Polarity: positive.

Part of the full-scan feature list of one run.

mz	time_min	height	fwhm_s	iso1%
159.967	17.97	1.2e2	16	-
111.970	17.97	8.3e1	14	-
494.808	17.97	8.3e1	7	-
525.695	17.97	5.8e1	4	-
406.784	17.97	5.7e1	8	-
478.689	17.97	4.4e1	7	-
176.971	17.97	3.0e1	10	-
413.790	17.97	2.7e1	14	-
287.886	17.99	1.3e2	10	-
480.700	17.99	6.4e1	10	-
454.783	17.99	4.1e1	7	-
110.017	17.99	3.7e1	5	-
477.683	17.99	3.2e1	8	-
636.606	17.99	2.6e1	14	-
711.533	17.99	2.6e1	9	-
117.936	18.01	9.8e1	19	-
300.865	18.01	8.0e1	20	-
299.880	18.01	4.2e1	5	-
639.593	18.01	3.0e1	6	-
519.675	18.01	2.9e1	21	-
478.681	18.02	4.5e1	8	-
517.673	18.02	3.5e1	8	-
298.853	18.04	8.5e1	22	-
257.853	18.04	6.3e1	19	-
274.859	18.04	4.4e1	11	-
476.687	18.04	4.3e1	6	-
482.693	18.04	3.9e1	10	-
411.763	18.04	3.6e1	15	-
521.679	18.04	3.0e1	15	-
638.601	18.04	2.9e1	10	-
302.855	18.06	9.3e1	19	-
259.855	18.06	9.3e1	14	-
402.752	18.06	4.5e1	14	-
253.857	18.08	5.2e1	8	-
447.774	18.08	4.1e1	6	-
299.870	18.08	3.9e1	8	-
439.762	18.08	3.4e1	19	-
257.850	18.09	6.6e1	11	-
441.763	18.09	4.3e1	13	-
289.889	18.09	4.2e1	8	-
